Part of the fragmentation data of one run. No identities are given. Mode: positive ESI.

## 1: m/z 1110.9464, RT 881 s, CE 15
- s, >20%: 1059.526 / 80.940 / 1037.002 / 1042.222 / 1037.119 / 1048.662 / 1070.854 / 986.975 / 1103.731 / 1083.358 / 87.058 / 73.005 / 970.521 / 1090.971 / 892.210 / 88.075 / 915.132 / 989.029

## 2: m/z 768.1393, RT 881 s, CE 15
- m, 5-20%: 768.140 / 136.066 / 243.119 / 683.113 / 600.232 / 539.744 / 745.476 / 500.250 / 262.138 / 346.763 / 710.314 / 457.904 / 644.694 / 740.797 / 142.091
- s, >20%: 261.133 / 428.043 / 137.936

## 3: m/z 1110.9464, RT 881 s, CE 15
- s, >20%: 926.050 / 1108.903 / 1072.748 / 1101.425 / 1073.341 / 1094.987 / 948.033 / 1057.188 / 1096.639 / 1104.762 / 1105.838 / 875.216 / 283.014 / 960.115 / 1105.131 / 1019.886 / 1106.474 / 1085.410

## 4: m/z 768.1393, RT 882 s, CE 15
- w, <5%: 243.121 / 159.063 / 410.033 / 607.928 / 611.002 / 676.796 / 429.038 / 381.226
- m, 5-20%: 262.135 / 768.139 / 428.048 / 88.024 / 508.021 / 762.112 / 263.132 / 137.066
- s, >20%: 261.133 / 136.066

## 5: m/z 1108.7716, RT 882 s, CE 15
- s, >20%: 960.220 / 1105.234 / 58.906 / 1028.269 / 1104.590 / 1079.067 / 1056.174 / 1057.579 / 1007.640 / 1078.124 / 869.172 / 1076.135 / 1024.018 / 91.904 / 996.088 / 1098.301 / 1091.518 / 970.048

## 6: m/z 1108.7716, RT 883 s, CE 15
- s, >20%: 1105.102 / 1097.570 / 1095.456 / 323.897 / 1084.517 / 1106.224 / 1106.532 / 1098.736 / 1106.948 / 1073.385 / 1098.931 / 1035.302 / 1098.100 / 1105.854 / 1106.700 / 1065.772 / 1089.773 / 774.662

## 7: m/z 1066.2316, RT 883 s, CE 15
- s, >20%: 862.398 / 1002.458 / 903.104 / 1008.033 / 955.062 / 1062.406 / 1050.258 / 910.986 / 80.928 / 970.094 / 958.220 / 979.392 / 1057.850 / 1035.872 / 969.563 / 1005.189 / 1008.661 / 1058.859

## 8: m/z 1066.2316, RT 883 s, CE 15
- s, >20%: 1066.234 / 1033.720 / 1013.172 / 1063.990 / 1061.025 / 1063.441 / 1023.931 / 1063.972 / 878.788 / 933.756 / 887.560 / 970.387 / 1061.341 / 1060.523 / 1063.562 / 928.838 / 1059.408 / 1054.910

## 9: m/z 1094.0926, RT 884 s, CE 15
- s, >20%: 954.745 / 998.605 / 1076.955 / 1026.087 / 1027.055 / 1022.946 / 939.317 / 1004.857 / 911.322 / 1037.061 / 61.012 / 941.071 / 958.923 / 1051.032 / 1075.804 / 1089.577 / 1060.584 / 1073.977

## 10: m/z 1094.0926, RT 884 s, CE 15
- s, >20%: 1013.034 / 665.333 / 1086.447 / 757.325 / 1079.937 / 1060.120 / 1053.609 / 1080.454 / 813.730 / 970.743 / 1086.822 / 1085.183 / 1004.824 / 1091.262 / 485.941 / 1048.672 / 1079.791 / 822.029

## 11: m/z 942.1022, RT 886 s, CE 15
- s, >20%: 199.096 / 886.726 / 866.485 / 116.919 / 146.884 / 857.727 / 935.456 / 742.041 / 938.546 / 803.500 / 76.016 / 842.100 / 94.054 / 334.730 / 57.961 / 803.362 / 355.860 / 207.957

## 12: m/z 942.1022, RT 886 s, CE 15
- s, >20%: 897.779 / 939.163 / 907.322 / 918.229 / 873.157 / 937.997 / 588.567 / 293.004 / 836.385 / 826.412 / 924.049 / 938.034 / 697.334 / 816.499 / 937.363 / 390.914 / 693.504 / 231.037

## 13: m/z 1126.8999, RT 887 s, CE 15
- s, >20%: 1013.971 / 1073.877 / 1007.682 / 1008.242 / 921.853 / 951.076 / 982.004 / 1045.131 / 979.089 / 1066.662 / 1060.473 / 1103.918 / 90.873 / 997.097 / 1095.343 / 1096.264 / 913.912 / 1067.392

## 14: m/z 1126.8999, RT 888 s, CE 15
- s, >20%: 1120.363 / 1116.986 / 1058.544 / 1123.359 / 1119.224 / 1122.494 / 1119.908 / 1062.393 / 1110.377 / 1118.205 / 382.445 / 1124.616 / 1040.006 / 940.491 / 1075.249 / 1117.025 / 559.439 / 1120.424

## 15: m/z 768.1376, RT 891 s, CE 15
- s, >20%: 261.132 / 232.742 / 662.218 / 714.429 / 600.969 / 145.079 / 537.800 / 763.859 / 113.133 / 95.895 / 764.945 / 95.130 / 399.772 / 490.775 / 587.545 / 71.898 / 470.023 / 340.837

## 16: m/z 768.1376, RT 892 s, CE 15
- m, 5-20%: 439.046 / 768.132 / 336.863 / 568.778 / 263.187 / 340.873 / 569.544 / 730.349 / 557.838 / 647.909 / 655.620 / 727.043
- s, >20%: 261.133 / 334.255 / 136.065 / 523.994 / 428.048 / 526.598

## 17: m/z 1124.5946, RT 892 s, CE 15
- s, >20%: 1075.223 / 1100.063 / 989.417 / 1109.783 / 965.914 / 1061.407 / 1065.667 / 989.052 / 1092.237 / 346.323 / 1011.765 / 1025.594 / 912.599 / 1055.975 / 1117.404 / 1067.754 / 1061.910 / 1025.936

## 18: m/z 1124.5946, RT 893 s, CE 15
- s, >20%: 1025.423 / 1110.228 / 1116.462 / 253.849 / 370.036 / 1121.416 / 944.571 / 1111.691 / 1120.371 / 1106.745 / 1121.609 / 1088.378 / 1074.694 / 875.653 / 416.202 / 990.556 / 179.103 / 947.658

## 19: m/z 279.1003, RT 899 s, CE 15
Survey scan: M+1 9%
- m, 5-20%: 141.073 / 131.149 / 167.960 / 173.052 / 95.007 / 58.005 / 174.056 / 202.217 / 131.049 / 127.056 / 227.120 / 180.046 / 183.040
- s, >20%: 279.099 / 201.051 / 247.307 / 171.041 / 272.062

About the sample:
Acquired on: Waters SYNAPT G2-S
